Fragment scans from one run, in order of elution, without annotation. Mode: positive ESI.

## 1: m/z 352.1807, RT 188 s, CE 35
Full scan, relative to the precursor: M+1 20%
55.0017:4 66.0524:4 66.9945:5 74.0969:100 91.8611:6 91.8636:9 93.9912:5 142.1814:5 173.8226:4 219.0560:6 279.0922:78 319.1860:5 326.8513:6 336.8721:6

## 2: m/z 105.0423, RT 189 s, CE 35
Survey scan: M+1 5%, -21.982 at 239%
59.9102:100 80.8699:87 80.9741:93

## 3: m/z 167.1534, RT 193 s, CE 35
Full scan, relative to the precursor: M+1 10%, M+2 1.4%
91.8609:10 91.8638:14 129.0223:6 137.9850:7 167.1538:100

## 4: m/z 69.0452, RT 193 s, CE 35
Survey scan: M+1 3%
54.7637:4 63.5001:4 69.0453:100

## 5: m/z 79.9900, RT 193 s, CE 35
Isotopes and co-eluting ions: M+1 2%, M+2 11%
51.0584:80 54.9215:100 59.2704:68 64.1855:76 64.7677:79 72.2866:78 77.4338:81

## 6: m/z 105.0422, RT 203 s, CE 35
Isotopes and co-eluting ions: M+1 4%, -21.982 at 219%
54.9228:41 61.0226:47 61.0847:100 93.9860:49

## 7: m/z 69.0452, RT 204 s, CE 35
52.7605:2 54.9484:3 64.1288:3 66.0282:2 69.0453:100

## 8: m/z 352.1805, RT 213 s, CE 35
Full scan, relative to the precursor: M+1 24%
74.0969:100 201.0459:3 219.0564:12 279.0923:79

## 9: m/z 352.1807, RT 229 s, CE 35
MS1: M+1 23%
51.9067:11 55.0086:8 74.0969:100 91.8631:14 114.0294:10 115.0543:11 121.8718:11 158.8204:15 158.8760:14 196.2420:10 219.0563:12 231.1807:10 249.8529:11 279.0921:92 286.3461:13 312.7447:11 323.8333:12

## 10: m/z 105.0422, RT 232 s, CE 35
60.0814:93 65.0312:74 79.0859:70 81.0261:100 91.8618:88 93.9403:85

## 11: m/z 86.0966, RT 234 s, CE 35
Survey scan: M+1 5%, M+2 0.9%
56.0501:5 61.0400:3 71.0734:61 76.0255:3 86.0967:100

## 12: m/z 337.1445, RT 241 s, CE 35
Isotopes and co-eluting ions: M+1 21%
59.0610:100 90.9584:5 93.9794:5 131.0395:5 225.9902:5 248.2109:5 279.0927:25 325.9441:5

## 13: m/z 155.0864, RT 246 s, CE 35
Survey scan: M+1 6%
54.9400:5 59.0610:100 60.9048:4 62.0228:4 93.9274:6 93.9610:5 110.0465:5 120.0170:4 142.1248:6

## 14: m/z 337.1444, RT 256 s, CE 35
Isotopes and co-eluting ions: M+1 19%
59.0610:100 65.9667:5 69.8920:5 75.0722:5 91.8639:6 158.9878:7 197.1971:7 256.8345:6 270.8270:7 271.0500:6 279.0926:13 324.9369:6

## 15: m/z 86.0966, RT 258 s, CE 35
56.0500:3 57.9612:2 62.9453:2 71.0735:58 79.8948:2 86.0967:100

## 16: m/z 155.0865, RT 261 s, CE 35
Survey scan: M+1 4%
52.9804:4 59.0610:100 61.8928:5 62.0128:5 67.0386:5 74.0969:6 74.9699:5 80.9987:5 83.1083:5 91.8621:6

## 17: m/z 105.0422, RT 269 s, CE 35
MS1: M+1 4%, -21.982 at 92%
53.2365:42 55.1169:40 58.8654:39 59.6772:45 60.3353:38 60.5809:41 60.6122:37 63.6331:60 63.6437:43 70.5638:41 87.7189:100 87.7213:52

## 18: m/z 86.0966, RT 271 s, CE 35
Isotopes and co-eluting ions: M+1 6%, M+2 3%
71.0735:72 73.0617:11 77.9639:10 78.9740:11 86.0967:100

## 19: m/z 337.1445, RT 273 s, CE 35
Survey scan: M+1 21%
54.9979:5 59.0610:100 65.0352:5 91.8629:6 190.8935:6 219.0558:6 231.9809:5 242.8642:6 262.2205:6 268.3177:7 279.0923:18 323.0675:7 324.1079:6

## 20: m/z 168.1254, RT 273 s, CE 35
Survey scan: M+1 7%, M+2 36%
59.0610:100 62.9442:7 74.0969:44 80.8791:8 108.0627:8 122.9104:7 123.0914:10

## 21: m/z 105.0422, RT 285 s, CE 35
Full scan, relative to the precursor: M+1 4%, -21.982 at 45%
50.0614:77 54.9657:90 64.0164:91 80.9510:100 91.8619:93

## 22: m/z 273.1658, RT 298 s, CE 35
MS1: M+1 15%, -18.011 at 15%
54.0208:9 54.9085:8 73.9780:9 93.9239:9 93.9874:11 94.1029:9 202.8377:10 273.1659:100

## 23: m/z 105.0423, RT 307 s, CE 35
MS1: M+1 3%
54.9758:30 57.9510:27 60.0814:39 62.0296:35 64.0163:100 64.0938:26 91.0473:30 94.1319:33

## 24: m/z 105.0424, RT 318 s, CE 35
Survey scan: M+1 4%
50.3771:41 52.8766:39 53.1500:43 73.7765:39 87.7176:100 91.8626:63 93.8962:49

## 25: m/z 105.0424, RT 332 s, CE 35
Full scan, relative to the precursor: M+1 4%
50.6899:42 53.1520:41 56.6288:38 57.2873:51 62.7724:37 68.3660:43 71.5408:43 87.7119:100 101.8652:43

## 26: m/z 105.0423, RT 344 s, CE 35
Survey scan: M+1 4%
51.1827:29 51.5924:30 54.8136:29 62.4186:33 63.8186:37 64.7551:36 65.9500:32 77.8814:34 81.1103:41 87.7186:100

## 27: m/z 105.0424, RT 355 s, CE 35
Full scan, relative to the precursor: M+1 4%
55.0596:41 64.0163:100 70.8958:34

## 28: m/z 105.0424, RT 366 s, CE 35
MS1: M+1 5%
52.2310:48 53.5450:32 64.8909:38 70.5809:36 76.1274:40 76.7482:40 83.7095:40 87.7176:59 87.7217:100 87.7241:46

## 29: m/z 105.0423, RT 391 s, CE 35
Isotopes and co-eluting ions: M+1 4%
53.9933:73 61.9973:81 67.9949:86 88.1103:93 100.0870:100 101.8506:90

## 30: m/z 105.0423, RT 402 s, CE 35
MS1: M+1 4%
54.9263:52 62.0450:48 62.1553:53 62.8016:55 63.7210:46 87.7083:73 87.7107:100 87.7140:82 93.8409:54 97.5606:52

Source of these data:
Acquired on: Thermo Q Exactive Orbitrap
Sample: run type: blank; method: HILIC, positive ion mode
Data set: Metabolomic analysis of Axon Regeneration in Xenopus laevis Tectum
Accession: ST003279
